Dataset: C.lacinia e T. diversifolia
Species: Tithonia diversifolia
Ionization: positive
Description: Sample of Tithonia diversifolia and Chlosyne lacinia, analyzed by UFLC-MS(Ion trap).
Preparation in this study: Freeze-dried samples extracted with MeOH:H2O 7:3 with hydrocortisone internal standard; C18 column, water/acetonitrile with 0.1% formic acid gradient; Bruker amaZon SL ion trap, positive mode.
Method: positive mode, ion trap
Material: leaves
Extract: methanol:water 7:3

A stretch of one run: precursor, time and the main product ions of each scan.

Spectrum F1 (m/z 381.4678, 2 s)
163.130 -> I=13, 179.159 -> I=11, 181.183 -> I=25, 187.212 -> I=23, 197.154 -> I=50, 201.168 -> I=19, 215.157 -> I=64, 225.168 -> I=40, 233.186 -> I=14, 243.190 -> I=100, 247.187 -> I=16, 261.173 -> I=80, 275.208 -> I=29, 293.273 -> I=18

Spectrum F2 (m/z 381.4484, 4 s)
163.168 -> I=11, 169.174 -> I=12, 181.130 -> I=19, 187.184 -> I=16, 197.172 -> I=33, 199.148 -> I=16, 201.181 -> I=25, 215.171 -> I=78, 225.163 -> I=27, 243.186 -> I=100, 247.225 -> I=13, 261.188 -> I=84, 275.196 -> I=38, 279.116 -> I=13

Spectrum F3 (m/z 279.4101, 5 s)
149.140 -> I=100, 150.179 -> I=3, 201.077 -> I=12, 204.119 -> I=3, 205.139 -> I=49, 215.136 -> I=3, 219.118 -> I=87, 233.117 -> I=2, 243.148 -> I=3

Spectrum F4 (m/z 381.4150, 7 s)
145.178 -> I=17, 169.215 -> I=19, 171.187 -> I=20, 173.145 -> I=16, 187.198 -> I=27, 197.153 -> I=43, 199.208 -> I=20, 201.218 -> I=18, 215.204 -> I=78, 225.144 -> I=35, 243.193 -> I=100, 261.215 -> I=100, 275.220 -> I=57, 293.236 -> I=19

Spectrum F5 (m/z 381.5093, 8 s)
171.201 -> I=16, 179.164 -> I=17, 181.136 -> I=29, 197.173 -> I=46, 199.153 -> I=20, 201.215 -> I=17, 205.225 -> I=18, 215.170 -> I=85, 225.166 -> I=33, 243.180 -> I=100, 261.191 -> I=62, 275.207 -> I=43, 279.172 -> I=21, 293.201 -> I=19

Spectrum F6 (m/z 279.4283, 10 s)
149.116 -> I=100, 201.132 -> I=14, 205.138 -> I=46, 219.141 -> I=66, 223.148 -> I=3, 237.881 -> I=7

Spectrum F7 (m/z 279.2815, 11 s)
149.111 -> I=99, 163.117 -> I=3, 187.242 -> I=4, 201.137 -> I=6, 202.242 -> I=3, 205.143 -> I=39, 215.159 -> I=2, 219.157 -> I=100, 223.182 -> I=11, 251.273 -> I=2, 261.118 -> I=5

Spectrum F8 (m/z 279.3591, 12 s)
149.071 -> I=100, 201.097 -> I=24, 205.152 -> I=52, 219.099 -> I=68, 220.180 -> I=5, 221.117 -> I=5, 223.148 -> I=3, 225.221 -> I=3

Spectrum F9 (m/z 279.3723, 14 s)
149.112 -> I=84, 191.180 -> I=2, 201.108 -> I=13, 204.243 -> I=2, 205.130 -> I=31, 217.211 -> I=2, 219.132 -> I=100, 223.148 -> I=5, 261.259 -> I=4

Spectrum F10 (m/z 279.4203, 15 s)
149.093 -> I=100, 201.090 -> I=12, 205.105 -> I=29, 219.128 -> I=67, 223.273 -> I=3, 244.148 -> I=5

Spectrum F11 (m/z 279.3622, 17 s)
95.117 -> I=5, 149.114 -> I=100, 167.138 -> I=3, 201.193 -> I=13, 203.180 -> I=2, 205.146 -> I=38, 215.133 -> I=4, 219.113 -> I=100, 223.234 -> I=9, 243.210 -> I=2, 261.127 -> I=2

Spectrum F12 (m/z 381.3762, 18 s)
161.172 -> I=9, 181.185 -> I=26, 197.188 -> I=31, 199.222 -> I=23, 201.156 -> I=11, 215.188 -> I=79, 225.183 -> I=31, 233.221 -> I=7, 243.195 -> I=100, 261.161 -> I=62, 275.179 -> I=23, 279.132 -> I=16, 293.195 -> I=19, 363.399 -> I=12
